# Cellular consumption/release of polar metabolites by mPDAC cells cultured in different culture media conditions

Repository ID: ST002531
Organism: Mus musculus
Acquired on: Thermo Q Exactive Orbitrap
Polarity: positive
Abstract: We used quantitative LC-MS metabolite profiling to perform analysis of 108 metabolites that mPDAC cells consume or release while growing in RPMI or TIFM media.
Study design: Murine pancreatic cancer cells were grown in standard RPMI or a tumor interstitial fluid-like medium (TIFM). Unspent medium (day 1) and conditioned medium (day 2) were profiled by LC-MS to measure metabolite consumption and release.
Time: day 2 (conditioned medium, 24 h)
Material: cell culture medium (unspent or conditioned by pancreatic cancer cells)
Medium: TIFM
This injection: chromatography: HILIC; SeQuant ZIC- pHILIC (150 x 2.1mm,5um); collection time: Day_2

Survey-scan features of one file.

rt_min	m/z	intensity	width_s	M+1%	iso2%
13.14	294.446	4.5e4	19	-	-
13.14	136.049	4.5e4	24	-	-
13.14	159.077	4.0e4	29	-	-
13.16	138.120	9.7e4	10	-	-
13.16	212.085	8.8e4	21	-	-
13.16	523.468	5.0e4	13	-	-
13.16	74.024	4.8e4	19	-	-
13.16	753.776	4.5e4	18	-	-
13.16	218.139	3.9e4	8	-	-
13.18	189.135	2.0e5	17	-	-
13.18	133.065	5.2e4	20	-	-
13.18	278.249	4.7e4	27	-	-
13.18	165.068	4.6e4	57	-	-
13.18	177.128	4.3e4	35	-	-
13.18	257.223	4.2e4	7	-	-
13.18	311.234	4.0e4	25	-	-
13.20	298.220	1.5e5	19	-	-
13.20	159.519	7.9e4	28	-	-
13.20	188.958	5.2e4	54	-	-
13.20	276.145	5.1e4	60	-	-
13.20	350.419	4.0e4	7	-	-
13.22	438.150	1.4e5	12	-	-
13.22	144.604	5.0e4	18	-	-
13.22	182.118	4.4e4	17	-	-
13.22	149.060	3.8e4	56	-	-
13.24	229.132	6.2e4	13	-	-
13.24	440.386	4.7e4	29	-	-
13.24	168.102	4.4e4	24	-	-
13.24	82.048	3.9e4	60	-	-
13.24	214.181	3.7e4	61	-	-
13.26	164.113	5.3e4	25	-	-
13.26	220.170	4.3e4	16	-	-
13.26	256.176	4.2e4	17	-	-
13.28	144.102	3.4e5	22	-	-
13.28	142.949	1.3e5	68	-	-
13.28	234.918	6.3e4	32	-	-
13.28	388.343	4.4e4	73	-	-
13.30	196.159	1.8e5	22	-	-
13.30	153.108	4.2e4	19	-	-
13.30	125.108	3.8e4	17	-	-
